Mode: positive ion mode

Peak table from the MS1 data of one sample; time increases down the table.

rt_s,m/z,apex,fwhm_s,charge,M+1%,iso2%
515,102.509,1.2e1,22,-,-,-
516,128.956,1.9e1,99,-,-,-
516,482.847,7.1e0,10,-,-,-
518,112.967,1.6e1,4,-,-,-
518,156.995,1.4e1,8,-,-,-
519,281.056,8.1e0,9,-,-,-
519,100.844,5.4e0,10,-,-,-
520,182.968,2.5e1,27,-,-,-
520,153.968,1.7e1,19,-,-,-
520,391.289,1.2e1,10,-,-,-
521,130.970,1.4e1,28,-,-,-
522,112.521,9.1e0,11,-,-,-
522,100.084,7.1e0,7,-,-,-
523,103.966,9.0e0,9,-,-,-
523,306.903,7.1e0,6,-,-,-
524,185.997,1.0e1,6,-,-,-
524,128.036,9.1e0,19,-,-,-
525,184.929,1.9e1,16,-,-,-
525,159.972,1.0e1,9,-,-,-
525,101.248,7.1e0,8,-,-,-
526,184.934,2.2e1,14,-,-,-
526,126.970,1.7e1,10,-,-,-
526,130.970,1.4e1,28,-,-,-
526,109.516,1.0e1,9,-,-,-
527,110.979,1.3e1,4,-,-,-
527,244.900,9.1e0,5,-,-,-
527,439.778,4.1e0,9,-,-,-
528,313.915,1.3e1,14,-,-,-
529,250.871,1.6e1,8,-,-,-
529,179.072,6.2e0,13,-,-,-
531,100.959,1.6e1,9,-,-,-
531,153.964,1.4e1,8,-,-,-
531,185.991,1.1e1,19,-,-,-
532,142.998,2.0e1,31,-,-,-
532,391.298,1.3e1,7,-,-,-
533,245.891,1.4e1,9,-,-,-
533,149.937,1.4e1,7,-,-,-
534,108.967,1.6e1,16,-,-,-
534,297.090,1.2e1,6,-,-,-
534,111.524,1.0e1,11,-,-,-
534,303.872,8.1e0,6,-,-,-
534,113.021,5.1e0,5,-,-,-
534,298.103,5.1e0,6,-,-,-
536,185.929,2.2e1,26,-,-,-
537,182.971,2.7e1,32,-,-,-
537,125.969,2.4e1,20,-,-,-
537,161.976,8.1e0,12,-,-,-
537,146.963,7.1e0,9,-,-,-
539,487.120,2.7e1,8,-,-,-
539,301.866,9.2e0,9,-,-,-
539,118.968,6.7e0,10,-,-,-
540,425.147,2.1e1,13,-,-,-
540,792.403,1.9e1,4,-,-,-
540,631.035,7.1e0,6,-,-,-
540,188.981,4.1e0,7,-,-,-
541,356.115,2.1e1,15,-,-,-
541,483.122,1.5e1,7,-,-,-
541,241.895,1.1e1,10,-,-,-
541,455.237,9.1e0,7,-,-,-
541,126.970,9.0e0,9,-,-,-
541,223.557,8.1e0,6,-,-,-
542,224.001,1.2e1,9,-,-,-
542,149.027,1.0e1,9,-,-,-
542,241.889,1.0e1,8,-,-,-
542,488.124,1.0e1,7,-,-,-
543,385.178,1.9e1,15,-,-,-
543,176.993,1.1e1,11,-,-,-
543,119.053,1.0e1,16,-,-,-
543,313.912,1.0e1,17,-,-,-
544,492.114,2.4e1,10,-,-,-
544,243.893,1.6e1,6,-,-,-
545,487.112,2.9e1,12,-,-,-
545,625.034,7.4e0,7,-,-,-
546,223.056,3.0e1,13,-,-,-
546,415.649,2.8e1,13,-,-,-
546,493.110,2.6e1,8,-,-,-
546,172.979,2.4e1,12,-,-,-
546,147.069,1.8e1,16,-,-,-
546,112.960,1.7e1,29,-,-,-
546,103.967,1.1e1,9,-,-,-
546,183.927,1.0e1,11,-,-,-
546,511.073,8.8e0,7,-,-,-
547,875.295,2.6e1,16,-,-,-
547,513.072,2.0e1,6,-,-,-
547,243.893,1.6e1,6,-,-,-
547,781.203,1.6e1,4,-,-,-
547,509.080,1.6e1,9,-,-,-
547,130.975,1.4e1,12,-,-,-
547,609.738,1.4e1,6,-,-,-
547,876.310,1.3e1,8,-,-,-
547,406.224,1.1e1,7,-,-,-
548,487.121,3.1e1,8,-,-,-
548,102.096,2.2e1,16,-,-,-
548,608.738,2.0e1,5,-,-,-
548,591.047,1.6e1,11,-,-,-
548,119.963,1.3e1,30,-,-,-
548,630.047,1.1e1,11,-,-,-
548,831.304,1.1e1,5,-,-,-
548,483.104,1.0e1,6,-,-,-
548,163.080,1.0e1,12,-,-,-
